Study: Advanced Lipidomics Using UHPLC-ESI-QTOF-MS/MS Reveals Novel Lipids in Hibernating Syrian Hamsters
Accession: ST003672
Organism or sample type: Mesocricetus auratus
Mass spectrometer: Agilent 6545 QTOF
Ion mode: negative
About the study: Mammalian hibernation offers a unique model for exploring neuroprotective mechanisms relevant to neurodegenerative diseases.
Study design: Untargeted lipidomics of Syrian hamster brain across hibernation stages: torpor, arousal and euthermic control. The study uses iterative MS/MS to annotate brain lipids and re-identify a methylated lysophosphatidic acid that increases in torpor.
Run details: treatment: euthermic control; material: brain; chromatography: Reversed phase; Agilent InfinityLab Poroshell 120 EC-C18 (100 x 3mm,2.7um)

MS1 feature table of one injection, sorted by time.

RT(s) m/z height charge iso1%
126 312.254 8.2e2 - -
126 340.203 1.0e3 - -
126 664.285 8.6e2 - -
130 368.280 2.1e3 1 36
130 644.236 1.5e3 - -
130 622.254 1.4e3 - -
130 632.275 1.4e3 - -
130 684.349 1.1e3 1 54
130 509.288 1.0e3 - -
130 852.289 9.3e2 1 59
130 726.240 8.6e2 1 54
130 347.258 8.6e2 - -
130 546.261 7.8e2 - -
130 688.283 4.7e3 1 31
130 770.286 2.0e3 1 50
130 710.265 1.2e3 1 50
130 1071.544 8.7e2 - -
130 309.205 7.8e2 - -
130 714.278 7.3e2 - -
130 792.268 7.2e2 1 74
131 101.967 2.4e3 - -
131 102.965 1.9e3 - -
131 748.221 8.2e2 - -
131 597.304 1.0e3 - -
133 578.345 1.0e3 - -
133 277.217 4.3e3 1 22
133 522.282 2.9e3 - -
134 124.966 1.9e3 - -
134 620.236 9.7e2 1 47
134 598.254 9.1e2 - -
135 582.281 5.8e3 1 30
135 664.284 3.5e3 1 32
135 746.286 1.5e3 1 34
135 828.290 1.4e3 1 30
135 608.275 1.1e3 1 48
135 686.266 8.4e2 1 45
135 523.286 8.5e2 - -
137 223.027 2.1e3 1 20
137 338.268 1.6e3 - -
137 431.302 1.0e3 - -
138 239.061 1.2e3 - -
138 476.278 1.1e3 - -
139 169.984 8.0e2 - -
140 509.288 1.8e3 1 26
140 143.991 1.4e3 - -
141 323.259 2.5e3 1 21
141 279.269 8.5e2 - -
141 169.972 7.5e2 - -
143 423.251 1.2e3 1 36
143 305.215 1.7e3 - -
143 335.220 1.2e3 - -
143 737.247 8.9e2 - -
143 636.349 8.3e2 1 39
144 411.215 1.7e3 - -
144 301.217 1.3e3 - -
144 633.178 9.2e2 - -
144 517.232 8.6e2 - -
144 677.455 5.4e3 1 44
144 393.241 2.4e3 1 21
144 363.209 2.1e3 1 37
144 553.400 2.0e3 1 51
144 545.210 1.9e3 1 34
144 759.456 1.8e3 1 51
144 191.180 1.6e3 - -
144 529.194 1.1e3 1 35
144 841.460 1.1e3 1 77
144 463.207 1.0e3 - -
144 434.233 8.5e2 - -
144 392.245 8.3e2 - -
144 249.186 8.1e2 - -
144 822.563 8.0e2 - -
144 715.181 7.9e2 - -
144 611.197 7.3e2 - -
145 573.241 3.4e3 1 38
145 1248.233 3.2e3 1 39
145 412.211 2.8e3 1 30
145 349.214 2.2e3 1 28
145 229.195 1.3e3 - -
145 431.217 1.1e3 - -
145 385.191 1.1e3 - -
145 735.523 1.0e3 1 45
145 429.209 8.6e2 - -
145 309.222 7.4e2 - -
145 435.230 3.2e3 1 29
145 655.244 2.1e3 1 37
145 447.191 1.5e3 - -
145 666.485 1.2e3 1 46
146 239.066 7.6e2 - -
147 242.220 3.1e3 1 17
148 328.983 7.5e2 - -
149 228.938 1.2e3 - -
150 526.292 1.1e3 1 33
150 429.014 7.7e2 - -
150 246.981 7.3e2 - -
150 452.277 3.1e3 1 28
150 356.280 2.0e3 1 24
150 366.301 1.2e3 - -
150 180.975 9.9e2 - -
151 169.982 9.1e2 - -
152 349.274 4.6e3 1 23
152 200.892 1.3e3 - -
152 473.283 8.4e2 - -
152 511.016 7.9e2 - -
152 361.259 3.7e3 1 25
152 146.966 1.4e3 - -
153 239.066 7.8e2 - -
153 449.267 1.1e3 1 25
154 713.245 1.1e3 1 38
154 631.244 2.4e3 1 34
154 527.177 7.5e2 - -
154 671.237 7.2e2 - -
155 388.211 3.4e3 1 17
155 412.343 3.3e3 1 29
155 1224.233 3.3e3 1 50
155 711.457 2.9e3 1 40
155 325.214 2.6e3 1 24
155 793.461 1.7e3 1 40
155 285.222 1.7e3 - -
155 439.207 1.5e3 - -
155 711.522 1.5e3 1 58
155 387.215 1.5e3 - -
155 642.485 1.4e3 1 45
155 423.191 1.2e3 1 22
155 521.210 1.2e3 - -
155 361.191 1.1e3 - -
155 368.245 1.0e3 - -
155 875.462 9.5e2 1 58
155 723.541 9.4e2 - -
155 824.580 7.2e2 - -
155 580.361 5.0e3 1 32
155 549.241 3.9e3 1 32
155 798.564 3.9e3 1 58
155 411.230 3.8e3 1 22
155 529.400 2.6e3 1 40
155 369.242 2.4e3 1 32
155 231.211 1.3e3 - -
155 410.234 1.2e3 - -
155 405.210 1.0e3 - -
155 407.217 8.2e2 - -
155 391.225 7.9e2 - -
156 428.338 2.3e3 1 35
156 718.351 2.2e3 1 43
156 880.566 1.7e3 1 42
156 480.313 1.3e3 - -
156 505.194 1.0e3 - -
156 962.570 9.5e2 1 45
156 592.301 9.0e2 1 35
156 502.293 8.7e2 - -
156 636.349 5.5e3 1 41
156 542.291 2.1e3 1 45
156 491.238 1.7e3 1 34
156 299.258 1.0e3 - -
156 800.355 1.0e3 1 42
156 589.234 9.3e2 - -
157 674.304 7.2e2 - -
159 526.293 4.1e3 1 34
159 608.296 8.6e2 - -
160 227.201 5.2e3 1 17
160 395.240 7.3e2 - -
160 443.241 1.3e3 - -
160 102.974 1.0e3 - -
160 407.315 9.6e2 - -
160 321.243 9.2e2 - -
161 361.236 2.3e3 1 35
161 410.327 2.2e3 1 33
161 350.306 1.4e3 - -
161 377.215 8.3e2 - -
161 616.284 1.8e3 1 30
161 560.295 1.7e3 1 35
161 642.299 1.0e3 - -
162 534.281 3.1e3 - -
162 1019.956 9.2e2 - -
163 430.296 2.7e3 - -
163 431.300 1.3e3 - -
163 291.232 9.7e2 - -
165 178.944 1.0e3 - -
165 557.257 7.8e2 - -
165 528.309 4.9e3 1 34
166 662.364 4.4e3 1 40
166 744.367 2.1e3 1 50
166 180.940 1.1e3 - -
166 606.356 8.8e2 - -
166 826.371 1.2e3 1 50
167 346.274 2.0e3 1 28
167 517.254 1.4e3 1 40
167 407.257 9.3e2 - -
167 396.901 8.4e2 - -
167 1006.009 1.2e3 - -
167 502.293 9.8e2 - -
168 382.296 2.9e3 1 25
168 305.248 3.9e3 1 26
168 170.969 8.5e2 - -
169 363.290 8.3e2 - -
169 370.298 7.8e2 - -
169 411.252 7.4e2 - -
169 630.378 8.8e2 - -
170 188.959 8.3e2 - -
171 681.322 8.4e2 - -
171 806.305 1.1e3 1 41
171 500.276 7.5e2 - -
